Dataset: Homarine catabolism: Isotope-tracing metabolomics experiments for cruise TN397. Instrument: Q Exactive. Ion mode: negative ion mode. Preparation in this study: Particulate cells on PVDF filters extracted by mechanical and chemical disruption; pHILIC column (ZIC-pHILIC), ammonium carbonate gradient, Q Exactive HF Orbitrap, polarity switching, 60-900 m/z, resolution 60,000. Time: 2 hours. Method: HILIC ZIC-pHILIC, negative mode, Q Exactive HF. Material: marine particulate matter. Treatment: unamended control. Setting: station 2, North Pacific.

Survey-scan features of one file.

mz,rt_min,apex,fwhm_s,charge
116.9275,0.08,6.7e6,3,-
73.0157,0.08,3.7e6,3,-
98.0236,0.08,2.4e6,3,-
96.0080,0.08,1.3e6,3,-
100.0029,0.08,6.4e5,3,-
84.0079,0.08,4.8e5,4,-
83.0239,0.09,6.5e6,4,-
109.0396,0.09,4.5e6,4,-
68.0130,0.09,4.4e6,4,-
80.9640,0.09,3.1e6,9,-
65.0133,0.09,2.6e6,7,-
122.0349,0.09,2.2e6,4,-
86.0236,0.09,2.0e6,4,-
95.0239,0.09,1.5e6,4,-
82.0287,0.09,1.4e6,4,-
136.0507,0.09,1.4e6,5,-
74.0236,0.09,1.3e6,4,-
99.0189,0.09,1.3e6,4,-
125.0346,0.09,1.2e6,4,-
75.0076,0.09,1.0e6,6,-
97.0396,0.09,1.0e6,4,-
69.0082,0.09,9.9e5,4,-
111.0189,0.09,9.7e5,4,-
94.9920,0.09,9.6e5,4,-
110.0349,0.09,7.5e5,5,-
163.0617,0.09,6.8e5,3,-
120.0557,0.09,6.1e5,4,-
124.0506,0.09,6.1e5,5,-
111.0553,0.09,5.5e5,20,-
94.0287,0.09,5.5e5,5,-
140.0456,0.09,5.4e5,4,-
123.0553,0.09,5.2e5,14,-
150.0664,0.09,5.0e5,13,-
100.0393,0.09,4.7e5,4,-
132.0557,0.11,1.3e6,19,-
61.9959,0.11,5.1e5,15,-
96.9687,0.13,1.1e6,14,-
61.0174,0.13,5.3e5,6,-
209.9487,0.16,1.3e6,5,1
91.0209,0.16,4.5e5,43,-
61.9871,0.17,1.6e7,11,-
107.0433,0.19,8.7e5,16,-
130.0400,0.19,7.0e5,15,1
171.0669,0.19,4.6e5,18,-
109.0396,0.42,1.7e6,19,-
91.0290,0.43,1.7e6,18,-
61.9960,0.47,4.9e5,6,-
61.9871,0.54,4.2e6,10,-
61.0166,0.57,6.0e5,7,-
61.0006,0.57,5.7e5,36,-
80.9640,0.68,1.0e6,5,-
91.0290,0.82,1.5e6,15,-
61.9871,0.83,3.9e6,13,-
80.9640,0.83,1.0e6,6,-
61.0167,0.85,1.3e6,3,-
61.0174,0.88,5.4e5,8,-
80.9640,0.89,1.0e6,16,-
61.9959,0.89,6.0e5,25,-
133.0509,0.95,5.9e5,17,-
66.0085,0.95,5.2e5,9,-
61.0166,1.07,7.0e5,6,-
123.0553,1.09,5.0e5,27,-
106.0399,1.20,1.6e7,14,-
91.0290,1.20,2.0e6,24,-
92.0242,1.20,1.3e6,43,-
145.0511,1.20,8.5e5,14,-
105.0447,1.20,8.5e5,13,-
120.0556,1.20,8.2e5,12,1
130.0400,1.20,6.4e5,8,-
118.0400,1.20,5.4e5,9,-
80.9640,1.24,9.4e5,17,-
147.0667,1.24,5.0e5,14,-
298.9431,1.26,5.5e5,6,-
61.9871,1.27,3.8e6,11,-
61.0166,1.32,6.6e5,6,-
247.1703,1.33,6.0e5,9,1
227.2015,1.35,5.7e5,13,1
225.1858,1.35,4.6e5,11,1
199.1699,1.36,1.0e6,8,1
293.1761,1.36,4.9e5,10,1
81.0446,1.39,7.2e5,99,-
66.0085,1.39,6.0e5,6,-
76.9868,1.41,5.2e5,4,-
223.0196,1.42,1.1e6,6,-
120.0556,1.42,9.7e5,18,1
107.0433,1.42,8.2e5,40,1
171.1383,1.42,8.1e5,7,1
162.9816,1.42,7.1e5,5,-
132.0557,1.44,1.3e6,31,-
80.9640,1.44,1.2e6,10,-
209.0945,1.44,1.1e6,6,1
61.0172,1.44,7.6e5,11,-
105.0447,1.44,7.3e5,19,-
131.0353,1.44,6.0e5,8,-
157.1226,1.47,2.6e6,7,1
212.0747,1.52,5.3e7,20,1
143.1068,1.55,1.0e6,8,1
214.0705,1.56,2.4e6,20,1
61.9959,1.56,6.5e5,67,-
80.9640,1.60,9.8e5,4,-
61.9871,1.61,4.1e6,39,-
61.0006,1.66,7.2e5,35,-
129.0911,1.67,4.4e5,6,-
61.0165,1.70,9.6e5,9,-
207.0118,1.73,3.5e6,5,1
159.0839,1.82,1.5e6,9,1
61.0174,1.82,5.4e5,5,-
149.0599,1.87,6.5e5,6,1
115.0754,1.89,1.0e6,7,1
93.0334,1.89,5.5e5,70,1
171.0114,1.95,7.6e5,5,1
83.0239,2.04,4.9e6,4,1
107.0352,2.04,2.6e6,21,1
109.0396,2.04,2.4e6,29,-
82.0399,2.04,2.2e6,9,1
91.0290,2.04,2.1e6,44,-
92.0243,2.04,1.5e6,14,-
66.0085,2.04,1.2e6,4,-
68.0129,2.04,1.2e6,5,-
145.0511,2.04,1.0e6,27,-
81.0446,2.04,1.0e6,4,-
80.9640,2.04,9.4e5,9,-
121.0509,2.04,9.2e5,4,-
136.0506,2.04,8.1e5,4,-
95.0240,2.04,7.5e5,4,-
82.0287,2.04,7.2e5,21,-
124.0506,2.04,7.0e5,5,-
122.0349,2.04,6.0e5,10,-
97.0396,2.04,5.9e5,5,-
107.0240,2.04,5.1e5,5,-
76.9868,2.04,4.9e5,8,-
69.0082,2.04,4.7e5,4,-
65.9973,2.04,4.5e5,4,-
135.0442,2.05,8.2e5,6,-
61.0166,2.12,6.6e5,6,-
61.9871,2.15,3.9e6,12,-
91.0209,2.22,4.7e6,5,-
101.0597,2.22,9.0e5,6,-
109.0095,2.25,1.0e6,5,-
80.9640,2.27,9.0e5,7,-
121.0284,2.28,4.7e6,4,1
209.0452,2.28,1.8e6,4,-
265.1295,2.28,8.4e5,4,-
182.0123,2.30,6.7e5,4,-
178.0265,2.30,6.2e5,4,2
87.0440,2.34,6.1e5,14,-
61.0011,2.39,4.7e5,6,-
80.9640,2.41,9.6e5,11,-
61.0166,2.51,7.5e5,6,-
80.9640,2.53,9.8e5,5,-
80.9640,2.59,8.7e5,5,-
156.0116,2.71,9.9e6,43,1
210.0591,2.71,4.7e5,21,-
80.9640,2.74,1.8e6,16,-
66.0085,2.74,6.3e5,4,-
148.0507,2.74,5.8e5,5,-
61.0174,2.77,5.1e5,5,-
61.9959,2.82,7.0e5,58,-
61.9871,2.88,4.1e6,77,-
80.9640,2.96,1.3e6,10,-
61.0167,3.02,1.1e6,6,-
76.9868,3.06,4.5e5,5,-
91.0290,3.08,2.0e6,60,-
132.0557,3.08,1.2e6,39,-
107.0433,3.08,8.6e5,40,-
131.0354,3.08,6.4e5,16,-
118.0400,3.08,5.4e5,5,-
66.0085,3.08,4.7e5,6,-
147.0668,3.08,4.6e5,46,-
125.0346,3.15,4.7e5,20,-
80.9640,3.29,1.1e6,10,-
61.0166,3.32,7.6e5,5,-
61.0006,3.32,6.0e5,69,-
61.0173,3.35,6.2e5,9,-
80.9640,3.64,8.4e5,17,-
61.0166,3.65,7.3e5,6,-
82.9530,3.67,5.7e5,9,-
80.9640,3.72,9.0e5,16,-
61.9871,3.73,3.7e6,21,-
61.0174,3.87,5.3e5,6,-
61.0166,3.88,8.8e5,7,-
61.9871,3.91,4.1e6,22,-
66.0085,3.99,5.2e5,6,-
91.0290,4.00,2.1e6,44,-
132.0557,4.00,1.1e6,36,-
121.0509,4.00,7.4e5,25,-
110.0348,4.00,5.2e5,50,-
76.9868,4.00,4.6e5,11,-
61.0165,4.14,7.2e5,4,-
80.9640,4.20,9.8e5,26,-
82.0399,4.29,1.8e6,28,1
126.9040,4.46,2.5e6,12,-
61.0165,4.49,1.0e6,6,-
61.0006,4.54,6.2e5,32,-
249.9767,4.57,6.2e5,343,-
62.9842,4.57,4.9e5,14,-
61.9871,4.58,1.0e8,15,1
209.9487,4.58,1.0e6,16,1
135.9441,4.61,7.2e5,187,-
91.0290,4.68,1.7e6,4,-
